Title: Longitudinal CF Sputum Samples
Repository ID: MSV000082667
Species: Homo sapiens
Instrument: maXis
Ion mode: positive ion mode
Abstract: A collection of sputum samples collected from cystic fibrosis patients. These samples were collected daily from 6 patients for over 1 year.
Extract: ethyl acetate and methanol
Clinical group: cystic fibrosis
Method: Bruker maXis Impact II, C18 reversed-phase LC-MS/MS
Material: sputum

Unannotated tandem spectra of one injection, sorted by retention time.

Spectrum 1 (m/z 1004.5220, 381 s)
{"mz_array": [1004.5195, 998.8373, 965.4857, 965.1726, 964.8309, 911.4788, 910.4800, 867.4682, 867.1318, 857.4085, 701.2944, 515.2443, 514.2300, 513.2354, 415.1757, 414.1693, 396.1565, 343.1974, 295.1129, 284.1320, 283.1273, 136.0746], "intensity_array": [23.95, 10.00, 11.03, 19.04, 13.76, 10.36, 18.63, 17.21, 10.42, 9.68, 11.96, 9.65, 10.32, 38.55, 16.42, 100.00, 9.78, 14.98, 13.34, 24.34, 58.50, 34.06]}

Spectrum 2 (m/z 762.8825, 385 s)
{"mz_array": [760.5812, 697.9565, 690.4113, 625.5159, 579.5208, 577.5100, 562.2407, 513.1440, 500.2800, 471.2184, 447.0036, 420.3238, 366.1284, 341.2898, 337.1018, 298.1105, 274.0881, 265.2677, 244.0986, 184.0732, 151.0360, 103.0569], "intensity_array": [56.05, 8.32, 12.83, 12.22, 7.80, 29.30, 7.97, 8.49, 10.31, 9.45, 10.14, 10.22, 12.74, 9.19, 11.96, 10.49, 16.20, 8.32, 7.80, 100.00, 10.83, 8.84]}

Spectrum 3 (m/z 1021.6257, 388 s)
{"mz_array": [543.3233, 542.3182, 524.2740, 522.3440, 521.3441, 520.3408, 502.2954, 361.2761, 184.0746], "intensity_array": [4.51, 9.78, 16.98, 8.75, 35.84, 100.00, 4.55, 6.73, 38.70]}

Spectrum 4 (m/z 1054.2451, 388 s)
{"mz_array": [1054.2448, 1048.5674, 935.8606, 881.1060, 835.9551, 802.4729, 566.3238, 544.3304, 543.3336, 542.3226, 524.2795, 521.3540, 520.3365, 471.2513, 372.2122, 361.2694, 359.1759, 358.1701, 337.0983, 294.1773, 283.1366], "intensity_array": [9.75, 4.36, 4.16, 4.52, 4.10, 6.87, 5.54, 5.44, 12.21, 10.72, 8.47, 6.31, 18.01, 7.90, 8.06, 10.88, 16.32, 100.00, 4.72, 4.10, 4.82]}

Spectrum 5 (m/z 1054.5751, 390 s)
{"mz_array": [1052.5779, 1052.2012, 1018.5673, 919.0890, 803.8196, 763.4081, 750.4096, 702.3523, 590.3984, 550.2889, 544.3495, 525.2802, 524.2645, 520.3339, 471.2685, 359.1766, 358.1709, 340.1696, 269.1148, 217.1188, 212.1028, 120.0882], "intensity_array": [6.03, 8.06, 5.76, 7.59, 6.30, 8.06, 5.49, 5.29, 5.62, 7.52, 8.54, 6.03, 7.12, 6.23, 16.53, 9.55, 100.00, 5.76, 8.13, 6.84, 5.76, 8.00]}

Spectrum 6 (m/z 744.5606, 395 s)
{"mz_array": [742.3549, 685.4346, 606.5397, 605.5474, 604.6385, 604.5383, 603.5358, 568.2390, 553.3350, 542.3038, 470.7481, 456.7802, 454.3154, 339.2927, 258.1475, 185.0823, 184.0727, 165.0563, 139.1137, 136.0702, 121.0972, 120.0778], "intensity_array": [8.66, 5.74, 15.25, 74.80, 5.79, 30.54, 85.94, 6.19, 7.82, 9.22, 5.57, 5.51, 6.52, 22.84, 6.52, 6.24, 100.00, 6.41, 5.46, 7.26, 6.24, 5.74]}

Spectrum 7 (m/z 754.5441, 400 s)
{"mz_array": [754.5443, 613.5544, 611.5384, 495.3514, 467.3542, 392.2953, 382.2656, 373.2816, 365.2953, 363.2854, 362.2812, 361.2703, 313.2745, 283.2857, 282.2763, 268.2253, 260.1944, 200.1371, 184.0720, 135.1176, 130.0854, 87.0544], "intensity_array": [100.00, 5.12, 5.80, 15.54, 15.69, 7.59, 33.76, 5.51, 5.35, 13.62, 5.42, 34.28, 6.43, 7.09, 6.32, 10.06, 12.94, 4.99, 11.80, 4.83, 5.78, 4.58]}

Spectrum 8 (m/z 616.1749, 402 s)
{"mz_array": [616.1736, 558.1646, 557.1696, 506.4972, 470.7479, 453.2635, 376.6983, 363.2845, 339.2870, 334.2994, 282.2730, 265.2684, 264.2639, 261.9058, 253.2696, 252.2702, 204.0966, 168.0683, 144.0707, 138.0541, 125.1180, 93.0699], "intensity_array": [100.00, 11.10, 26.98, 7.06, 8.15, 7.50, 6.91, 7.57, 34.69, 8.89, 20.57, 11.17, 47.53, 8.82, 13.29, 7.20, 9.92, 12.41, 8.23, 28.22, 7.86, 7.93]}

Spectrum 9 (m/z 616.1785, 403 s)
{"mz_array": [616.1761, 614.1695, 560.1617, 558.1647, 557.1584, 459.1831, 376.9701, 339.2921, 317.0688, 284.2982, 282.2802, 265.2682, 264.2658, 252.2679, 204.0836, 186.0779, 168.0643, 144.0665, 139.0558, 138.0572, 101.0691, 95.0807], "intensity_array": [100.00, 5.11, 6.19, 13.77, 21.79, 5.22, 4.57, 5.49, 7.26, 8.87, 16.36, 6.19, 50.49, 5.00, 5.76, 5.59, 8.87, 5.54, 9.68, 18.82, 6.29, 5.06]}

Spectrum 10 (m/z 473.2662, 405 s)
{"mz_array": [467.2126, 449.1942, 434.2366, 433.2308, 415.2234, 313.2725], "intensity_array": [6.29, 5.90, 8.59, 100.00, 14.40, 15.52]}

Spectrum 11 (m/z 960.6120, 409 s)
{"mz_array": [544.3368, 482.3119, 481.3096, 480.3078, 340.2915, 339.2882], "intensity_array": [4.11, 5.50, 12.60, 39.67, 28.86, 100.00]}

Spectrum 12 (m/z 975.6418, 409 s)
{"mz_array": [545.3253, 544.3347, 523.3499, 522.3555, 502.2917, 497.3435, 496.3390, 184.0727], "intensity_array": [4.40, 14.60, 4.92, 27.25, 8.21, 22.88, 100.00, 20.24]}

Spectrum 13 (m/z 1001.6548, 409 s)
{"mz_array": [524.3605, 523.3578, 522.3545, 504.3460, 339.2892, 184.0727], "intensity_array": [5.01, 26.90, 100.00, 4.29, 8.81, 46.78]}

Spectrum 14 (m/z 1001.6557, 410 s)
{"mz_array": [524.3586, 523.3566, 522.3543, 339.2907, 184.0731], "intensity_array": [5.07, 22.71, 100.00, 4.94, 40.70]}

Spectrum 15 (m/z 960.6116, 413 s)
{"mz_array": [483.3634, 482.3570, 482.3206, 481.3112, 480.3071, 462.2970, 339.2897], "intensity_array": [4.21, 11.55, 5.93, 25.83, 100.00, 5.51, 4.92]}

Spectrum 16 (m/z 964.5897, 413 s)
{"mz_array": [523.3608, 522.3474, 504.3144, 483.3569, 482.3600, 482.3073, 481.3092, 480.3082, 465.3104, 463.2970, 462.2916, 419.2597, 340.2937, 339.2902, 216.0663], "intensity_array": [5.37, 6.00, 4.63, 20.31, 89.45, 17.16, 80.76, 100.00, 5.48, 24.41, 35.94, 9.18, 21.29, 48.46, 6.96]}

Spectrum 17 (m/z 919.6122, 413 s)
{"mz_array": [917.5086, 814.4216, 779.3253, 544.3306, 544.3003, 504.3548, 483.3621, 482.3564, 481.3151, 480.3049, 462.2987, 441.3173, 440.3120, 422.2973, 418.1955, 398.2787, 397.2681, 355.1494, 340.2940, 339.2851, 251.1461, 155.0136], "intensity_array": [8.14, 7.73, 7.90, 11.57, 8.80, 11.24, 8.06, 42.75, 24.76, 100.00, 12.30, 20.12, 98.05, 16.77, 8.39, 15.15, 33.06, 8.31, 18.57, 48.95, 7.98, 10.67]}

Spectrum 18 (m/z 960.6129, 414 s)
{"mz_array": [483.3652, 482.3603, 481.3102, 480.3065, 463.3017, 462.2954, 419.2576, 340.2924, 339.2879], "intensity_array": [17.22, 74.37, 26.49, 100.00, 5.27, 18.71, 4.96, 9.51, 28.12]}

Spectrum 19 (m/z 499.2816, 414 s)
{"mz_array": [497.3347, 496.3405, 493.2199, 482.3572, 476.2148, 475.2137, 460.2509, 459.2451, 457.2072, 441.2325, 379.2839, 361.2693, 339.2871, 184.0707, 164.0077, 121.0987, 104.1060], "intensity_array": [9.00, 8.23, 6.30, 9.46, 4.01, 28.81, 12.70, 100.00, 7.03, 9.89, 4.85, 4.39, 9.14, 25.76, 5.39, 5.65, 8.46]}

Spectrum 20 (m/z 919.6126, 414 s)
{"mz_array": [484.3660, 483.3633, 482.3602, 481.3091, 480.3058, 463.3021, 462.2981, 440.3161, 439.2951, 438.2973, 341.2943, 340.3039, 339.2897, 308.2951], "intensity_array": [4.83, 25.49, 100.00, 29.08, 64.94, 4.99, 18.33, 6.88, 4.73, 42.02, 4.32, 5.01, 26.32, 4.04]}

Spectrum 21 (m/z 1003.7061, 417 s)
{"mz_array": [1003.7137, 1001.6900, 544.3408, 524.3598, 523.3636, 522.3525, 483.3658, 482.3595, 481.3502, 480.3427, 184.0743, 104.1050], "intensity_array": [15.95, 17.09, 14.88, 7.87, 23.11, 100.00, 10.67, 33.20, 5.97, 35.25, 8.29, 6.59]}

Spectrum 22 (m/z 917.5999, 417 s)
{"mz_array": [906.4333, 831.4556, 544.3360, 523.3594, 522.3530, 502.3205, 483.3596, 482.3602, 482.2683, 481.3461, 481.3080, 480.3423, 462.3055, 454.7016, 439.3045, 438.2984, 363.2059, 340.2908, 339.2856, 284.2901, 136.0721, 104.1046], "intensity_array": [4.71, 4.71, 11.52, 5.25, 10.50, 6.09, 8.94, 57.28, 6.01, 16.99, 11.70, 100.00, 5.69, 5.87, 6.01, 23.49, 5.11, 7.07, 17.93, 4.89, 5.96, 11.70]}

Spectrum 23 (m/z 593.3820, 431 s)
{"mz_array": [577.1285, 545.3405, 544.3420, 517.3152, 495.3554, 467.3523, 451.3374, 450.3373, 384.2715, 383.2728, 382.2682, 373.2831, 365.1323, 346.2179, 300.2892, 285.1552, 268.2246, 260.1928, 228.1340, 201.1425, 200.1342, 120.0757], "intensity_array": [48.58, 34.81, 100.00, 19.56, 17.47, 15.38, 25.34, 39.48, 14.51, 43.80, 74.90, 13.65, 19.07, 14.03, 15.87, 23.00, 45.75, 19.31, 18.82, 22.63, 16.36, 20.54]}

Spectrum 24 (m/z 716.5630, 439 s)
{"mz_array": [669.4219, 652.8439, 577.5201, 575.5345, 530.4835, 473.2346, 458.2331, 340.2903, 339.2878, 337.2798, 184.0732, 135.1150, 127.0500], "intensity_array": [4.17, 5.59, 14.36, 4.35, 4.53, 4.79, 4.09, 6.32, 20.39, 4.86, 100.00, 4.82, 4.86]}

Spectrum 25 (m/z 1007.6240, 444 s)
{"mz_array": [526.3734, 526.2899, 525.3693, 524.3704, 483.3239, 482.3214, 464.3087, 421.2725, 342.3085, 341.3049], "intensity_array": [7.98, 8.95, 22.74, 69.48, 32.10, 100.00, 16.93, 5.22, 6.77, 23.57]}

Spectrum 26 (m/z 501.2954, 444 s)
{"mz_array": [462.2637, 461.3264, 461.2621, 443.2514, 362.2757, 361.2733, 341.2960], "intensity_array": [5.07, 4.83, 100.00, 16.53, 7.81, 4.62, 4.53]}

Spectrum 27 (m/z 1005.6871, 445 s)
{"mz_array": [525.3714, 524.3699, 482.3229], "intensity_array": [27.10, 100.00, 14.04]}

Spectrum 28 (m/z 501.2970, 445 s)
{"mz_array": [486.3385, 462.2774, 461.2622, 443.2449, 363.2953, 362.2812, 361.2742, 341.3018, 330.2928, 309.2022, 256.0042, 251.1670, 247.2063, 219.1287, 203.1770, 165.0897, 163.1461, 142.0790, 139.0782, 109.0972, 99.0526, 84.0443], "intensity_array": [6.65, 9.54, 100.00, 18.02, 6.12, 8.01, 25.10, 10.54, 5.89, 4.53, 6.24, 4.36, 4.48, 4.30, 4.36, 4.18, 5.18, 6.30, 4.24, 4.53, 4.65, 5.48]}

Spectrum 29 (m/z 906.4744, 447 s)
{"mz_array": [906.4807, 904.7159, 903.4946, 888.0197, 887.5031, 811.5788, 788.6130, 788.4800, 687.2924, 630.5480, 629.5358, 628.5396, 627.5383, 615.4869, 547.3479, 546.3467, 481.2881, 477.2510, 367.2016, 341.3041, 292.0959, 184.0744], "intensity_array": [39.31, 9.20, 7.57, 6.96, 9.11, 9.80, 7.91, 6.79, 8.69, 21.41, 17.20, 34.06, 100.00, 6.79, 7.40, 7.57, 6.88, 9.55, 7.82, 15.31, 6.96, 28.64]}

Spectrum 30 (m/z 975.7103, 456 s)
{"mz_array": [512.4009, 511.3929, 510.3899, 466.3298], "intensity_array": [4.51, 27.83, 100.00, 11.60]}

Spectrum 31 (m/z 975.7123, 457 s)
{"mz_array": [511.3927, 510.3914, 509.3855, 508.3781, 466.3272, 104.1049], "intensity_array": [38.77, 100.00, 4.46, 26.46, 16.81, 4.10]}

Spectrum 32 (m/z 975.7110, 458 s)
{"mz_array": [924.4894, 628.5334, 627.5387, 519.2828, 512.3887, 511.3904, 511.3020, 510.3911, 510.2906, 509.3727, 508.3762, 502.4907, 466.3326, 366.1312, 293.2833, 292.1617, 199.0724, 184.0844], "intensity_array": [4.73, 4.63, 4.23, 4.08, 7.27, 24.21, 12.20, 84.62, 11.60, 11.35, 100.00, 4.33, 16.93, 8.12, 4.03, 5.18, 4.38, 4.18]}

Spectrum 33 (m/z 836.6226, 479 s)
{"mz_array": [834.5353, 834.4058, 777.6080, 776.5872, 747.4736, 696.6210, 655.5616, 653.5435, 651.5900, 651.5457, 650.5894, 577.5222, 576.5101, 548.4156, 529.8755, 474.3685, 446.3188, 361.2709, 337.2686, 316.1102, 184.0731, 81.0837], "intensity_array": [5.35, 4.89, 4.47, 5.35, 5.12, 6.00, 9.45, 10.42, 6.05, 6.93, 5.07, 20.62, 12.66, 4.61, 5.07, 7.17, 4.98, 19.87, 4.98, 5.40, 100.00, 5.54]}

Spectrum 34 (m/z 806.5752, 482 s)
{"mz_array": [806.5721, 803.6650, 751.5372, 749.5057, 747.5014, 627.5316, 625.5195, 623.5096, 621.4786, 620.5792, 619.5399, 605.5484, 389.3033, 387.2899, 361.2729, 337.2737, 185.0751, 184.0735, 163.1529, 146.9823], "intensity_array": [9.33, 6.73, 5.69, 8.65, 11.02, 5.36, 5.17, 4.85, 4.68, 4.39, 4.62, 10.60, 4.62, 4.46, 6.93, 7.67, 22.47, 100.00, 5.82, 17.08]}

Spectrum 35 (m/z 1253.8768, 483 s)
{"mz_array": [1251.8969, 1250.7439, 1249.7229, 899.6678, 873.6953, 808.6447, 795.6003, 790.5824, 789.6705, 774.6313, 773.6088, 772.6167, 771.5978, 770.6057, 769.5811, 768.5836, 731.2499, 528.1780, 387.2830, 366.1434, 339.2917, 184.0731], "intensity_array": [7.59, 7.78, 6.32, 5.72, 5.72, 5.92, 8.85, 7.85, 5.65, 17.49, 5.72, 25.76, 7.65, 21.56, 23.68, 100.00, 6.79, 7.32, 5.52, 14.04, 5.79, 30.93]}

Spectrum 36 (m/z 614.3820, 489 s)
{"mz_array": [521.5065, 520.5082, 504.5066, 503.4995, 502.5013, 490.4914, 463.3004, 366.1408, 283.2820, 282.2840, 265.2639, 264.2661, 237.1774, 205.1912, 205.0901, 204.0856, 186.0746, 168.0643, 139.0531, 138.0535, 126.0589, 120.0792], "intensity_array": [15.12, 58.50, 10.86, 7.45, 49.58, 8.84, 8.53, 30.32, 9.70, 13.11, 18.23, 100.00, 9.78, 9.39, 17.61, 50.44, 11.17, 59.96, 8.38, 73.10, 8.92, 7.76]}

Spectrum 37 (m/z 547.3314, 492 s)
{"mz_array": [509.2832, 487.2952, 432.2308, 431.2356, 376.1764, 375.1714, 320.1158, 319.1078, 263.0447], "intensity_array": [4.17, 4.17, 12.84, 24.90, 16.92, 100.00, 4.51, 24.85, 7.79]}

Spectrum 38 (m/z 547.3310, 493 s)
{"mz_array": [509.2812, 488.2979, 487.2948, 432.2332, 431.2339, 390.3765, 377.1790, 376.1755, 375.1705, 320.1163, 319.1095, 263.0469, 184.0703], "intensity_array": [14.42, 5.76, 9.06, 12.61, 20.80, 4.10, 7.52, 25.39, 100.00, 5.89, 31.15, 9.22, 4.38]}

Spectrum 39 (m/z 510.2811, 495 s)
{"mz_array": [510.2791, 508.3751, 454.2093, 453.3873, 453.2135, 397.1414, 341.2971, 328.9598, 223.0257, 216.1228, 193.0800, 184.0613, 173.0162, 143.0800, 135.1302, 104.1076, 102.9692, 99.0760, 98.9791], "intensity_array": [100.00, 6.49, 9.77, 4.76, 24.55, 6.90, 5.99, 5.34, 5.50, 6.24, 10.18, 5.34, 8.87, 5.42, 5.99, 6.73, 5.83, 6.49, 5.58]}

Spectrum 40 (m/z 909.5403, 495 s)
{"mz_array": [909.5320, 907.7665, 906.7194, 760.8573, 755.4016, 666.3695, 654.1791, 652.5725, 650.5139, 649.5071, 630.5480, 629.5474, 628.5374, 627.5244, 400.2158, 341.3013, 301.0350, 284.0195, 283.0178, 204.0446, 184.0723, 181.0987], "intensity_array": [35.77, 7.07, 9.87, 6.49, 6.09, 10.28, 6.91, 6.33, 8.39, 9.70, 12.42, 14.48, 22.95, 6.66, 7.24, 6.33, 6.66, 7.81, 100.00, 6.17, 93.41, 9.30]}

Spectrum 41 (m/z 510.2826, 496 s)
{"mz_array": [510.2813, 478.2353, 454.2125, 453.2217, 450.3489, 444.3133, 397.1487, 323.1731, 256.2590, 249.1374, 233.1100, 223.0941, 184.0734, 136.0719, 98.9768, 97.0668], "intensity_array": [100.00, 9.02, 20.61, 34.49, 13.74, 10.87, 9.30, 9.44, 8.16, 10.30, 9.02, 9.88, 17.02, 9.73, 10.30, 11.87]}

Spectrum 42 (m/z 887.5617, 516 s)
{"mz_array": [885.7440, 885.5362, 883.7744, 630.5544, 629.5516, 628.5368, 627.5354, 626.5233, 625.5223, 613.8531, 361.2642, 342.3092, 341.3039, 339.2876, 284.0157, 283.0180, 269.2223, 267.2646, 185.0737, 184.0731, 177.1628, 79.0521], "intensity_array": [5.01, 7.11, 5.37, 14.29, 34.33, 48.36, 100.00, 4.41, 10.03, 5.16, 9.17, 8.64, 25.15, 6.93, 5.87, 11.80, 4.16, 7.18, 4.30, 33.03, 4.66, 4.69]}

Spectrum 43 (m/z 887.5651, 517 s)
{"mz_array": [885.5419, 630.5580, 629.5461, 628.5356, 627.5353, 625.5187, 605.5525, 343.2588, 342.3031, 341.3027, 339.2831, 283.0239, 269.2290, 267.2640, 261.0348, 203.1810, 185.0750, 184.0725], "intensity_array": [8.78, 10.27, 34.03, 54.05, 100.00, 6.55, 6.69, 4.90, 5.34, 22.96, 6.69, 12.46, 5.23, 5.71, 5.13, 5.77, 6.11, 51.66]}

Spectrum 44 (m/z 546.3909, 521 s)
{"mz_array": [546.3909, 544.2258, 529.4001, 499.3350, 473.3533, 472.3459, 448.2964, 393.3963, 392.3877, 375.3781, 374.3759, 332.3420, 331.3317, 306.3232, 290.2846, 280.2999, 263.1276, 249.2412, 184.0713, 166.1561, 138.1285, 119.0835], "intensity_array": [18.92, 5.77, 10.36, 7.23, 5.63, 12.73, 5.98, 8.07, 42.90, 20.94, 100.00, 5.42, 8.42, 7.03, 9.80, 5.29, 8.20, 5.77, 13.49, 6.82, 5.63, 6.40]}

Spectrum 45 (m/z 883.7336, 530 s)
{"mz_array": [883.7285, 880.7292, 628.5289, 627.5433, 341.3073, 283.0297, 185.0744, 184.0730], "intensity_array": [9.32, 5.42, 10.13, 22.80, 7.52, 9.13, 8.44, 100.00]}

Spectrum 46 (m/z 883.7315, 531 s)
{"mz_array": [883.7365, 881.7166, 880.7118, 628.5433, 627.5360, 625.5283, 603.5344, 341.3029, 283.0187, 185.0774, 184.0736], "intensity_array": [7.50, 7.65, 13.46, 4.65, 21.75, 4.45, 6.59, 5.56, 9.50, 8.59, 100.00]}

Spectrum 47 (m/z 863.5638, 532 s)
{"mz_array": [671.2930, 666.4840, 656.6199, 605.5433, 604.5401, 603.6301, 603.5264, 601.5334, 565.5449, 465.3129, 390.3250, 389.3080, 388.2982, 387.2959, 186.0849, 185.0758, 184.0720, 183.2080, 147.9853, 146.9751, 121.0967, 119.0843], "intensity_array": [5.24, 6.84, 6.26, 20.36, 45.68, 6.62, 100.00, 8.44, 8.51, 5.38, 7.86, 11.85, 5.60, 5.45, 5.31, 9.02, 71.14, 6.11, 8.07, 6.91, 8.15, 6.62]}

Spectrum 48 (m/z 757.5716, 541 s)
{"mz_array": [754.5688, 615.5654, 614.5580, 613.5529, 392.2922, 364.2928, 363.2881, 362.2790, 339.2908, 337.2739, 185.0761, 184.0731], "intensity_array": [8.42, 4.97, 10.48, 18.64, 6.36, 5.80, 15.16, 5.83, 4.68, 5.00, 5.36, 100.00]}

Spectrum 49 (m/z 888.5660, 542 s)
{"mz_array": [884.7762, 884.7407, 772.6321, 747.0275, 630.5541, 629.5526, 628.5410, 627.5315, 603.5361, 342.3108, 341.3081, 295.1597, 283.0222, 273.1871, 246.2301, 185.0740, 184.0753, 171.1192, 161.1331, 137.0957, 125.1336, 87.0892], "intensity_array": [8.75, 6.28, 6.73, 7.62, 14.50, 41.55, 28.86, 72.36, 6.88, 11.06, 32.20, 6.58, 5.76, 8.07, 6.50, 6.35, 100.00, 8.37, 7.32, 6.88, 7.55, 8.07]}

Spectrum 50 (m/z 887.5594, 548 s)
{"mz_array": [885.7668, 884.7501, 883.7414, 631.6064, 630.5543, 629.5502, 628.5414, 627.6981, 627.5385, 626.5131, 625.5181, 603.5325, 395.3227, 341.3038, 283.0121, 269.2249, 267.2784, 185.0749, 184.0730, 124.9987, 86.0949, 81.0680], "intensity_array": [9.55, 12.54, 7.80, 6.27, 12.24, 35.21, 45.63, 7.58, 73.34, 10.64, 6.71, 6.41, 6.20, 31.57, 13.27, 7.14, 6.20, 19.46, 100.00, 7.36, 11.66, 6.78]}

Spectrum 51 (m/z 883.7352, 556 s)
{"mz_array": [881.7037, 880.7228, 879.6882, 627.5298, 603.5306, 185.0763, 184.0731], "intensity_array": [4.64, 10.93, 4.50, 8.59, 4.48, 9.09, 100.00]}

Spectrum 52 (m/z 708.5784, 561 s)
{"mz_array": [186.0763, 185.0757, 184.0723], "intensity_array": [11.61, 18.63, 100.00]}

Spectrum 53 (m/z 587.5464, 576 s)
{"mz_array": [587.5494, 585.3996, 529.3674, 486.3455, 421.1887, 411.2765, 381.2704, 309.2038, 300.1883, 299.1403, 241.0945, 193.1138, 193.0481, 185.0774, 184.0721, 178.0871, 177.0897, 104.1030, 83.0842], "intensity_array": [100.00, 4.90, 3.54, 5.90, 4.25, 5.01, 4.60, 4.84, 3.42, 7.02, 4.07, 6.55, 3.95, 4.60, 4.72, 4.13, 4.60, 13.39, 5.78]}

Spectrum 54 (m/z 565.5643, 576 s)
{"mz_array": [563.3578, 453.2334, 327.3375, 311.3152, 310.3092, 309.3295, 299.3060, 284.2977, 283.2862, 282.2784, 281.2893, 241.1000, 240.1418, 240.0948, 239.0958, 197.0838, 184.0735, 179.0708, 135.0824, 125.0039, 105.1124, 104.1067], "intensity_array": [13.81, 13.72, 23.17, 19.09, 100.00, 10.10, 41.53, 8.81, 9.17, 96.00, 12.61, 11.31, 8.15, 8.62, 6.95, 9.36, 30.03, 6.67, 7.78, 8.81, 8.53, 19.65]}

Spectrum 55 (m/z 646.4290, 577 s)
{"mz_array": [646.4315, 586.4180, 584.3851, 534.3505, 534.3071, 533.3062, 474.2816, 439.3722, 434.3028, 432.2386, 407.2313, 404.1627, 362.2065, 362.1541, 294.1793, 282.1447, 281.1634, 280.1947, 280.1551, 278.1312, 264.2662, 262.1445], "intensity_array": [100.00, 13.62, 7.97, 8.76, 10.83, 6.93, 6.77, 7.17, 6.62, 6.77, 11.08, 7.33, 10.92, 14.26, 6.93, 10.12, 7.65, 7.81, 19.36, 7.41, 11.40, 9.32]}

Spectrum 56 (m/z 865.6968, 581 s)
{"mz_array": [862.6310, 809.5557, 806.5771, 686.5329, 685.5536, 679.5469, 662.6926, 606.5609, 605.5264, 604.5397, 603.5466, 474.3655, 389.3743, 319.2617, 303.9959, 264.2701, 208.0038, 184.2115, 184.0733, 123.1133, 109.1031, 105.0643], "intensity_array": [8.89, 13.65, 5.99, 5.86, 6.12, 8.18, 5.60, 9.92, 5.86, 6.95, 10.05, 6.37, 8.05, 5.28, 5.41, 5.41, 6.63, 5.99, 100.00, 5.73, 5.47, 6.82]}

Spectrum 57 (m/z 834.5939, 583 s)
{"mz_array": [834.5933, 832.5837, 831.7029, 817.5825, 816.5833, 773.5103, 650.5244, 649.5156, 494.4837, 493.4802, 492.4776, 474.4641, 462.4681, 361.2711, 282.2796, 265.2695, 264.2675, 237.2376, 236.2374, 185.0757, 184.0732], "intensity_array": [5.92, 15.75, 4.83, 6.57, 13.49, 11.60, 5.96, 13.16, 4.63, 31.13, 80.81, 17.64, 6.09, 4.86, 5.13, 7.42, 40.19, 4.84, 26.25, 6.23, 100.00]}

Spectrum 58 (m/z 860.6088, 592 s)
{"mz_array": [858.7185, 858.6009, 857.7230, 856.7111, 843.6111, 842.5947, 520.5056, 519.4966, 518.4927, 501.4916, 500.4849, 263.2577, 262.2532, 250.2543, 186.0775, 185.0762, 184.0728], "intensity_array": [7.58, 5.07, 13.84, 6.11, 5.33, 13.89, 5.46, 26.61, 66.75, 5.68, 14.18, 7.10, 61.62, 4.75, 6.34, 11.51, 100.00]}

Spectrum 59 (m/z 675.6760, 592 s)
{"mz_array": [339.3433, 338.3411, 322.3190, 321.3158, 304.3087, 303.3085, 226.2168, 205.1973, 184.1663, 184.0717, 149.1306, 142.1230, 135.1198, 109.1033, 97.1000], "intensity_array": [20.64, 100.00, 6.38, 25.56, 5.94, 16.25, 7.25, 4.54, 4.32, 30.10, 4.39, 4.60, 9.64, 5.23, 4.10]}

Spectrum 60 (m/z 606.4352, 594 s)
{"mz_array": [606.4330, 560.4915, 494.3129, 435.2988, 434.2850, 382.2175, 382.1891, 364.1747, 336.1785, 323.1709, 322.1705, 304.1500, 276.1605, 259.1528, 258.1486, 235.1319, 234.1538, 219.1276, 218.1270, 217.1225, 188.1056, 148.1104], "intensity_array": [53.42, 8.50, 12.96, 19.70, 49.00, 10.47, 13.77, 16.99, 51.56, 10.69, 44.97, 16.55, 100.00, 13.62, 55.66, 35.30, 8.35, 8.94, 10.77, 27.61, 7.54, 7.91]}
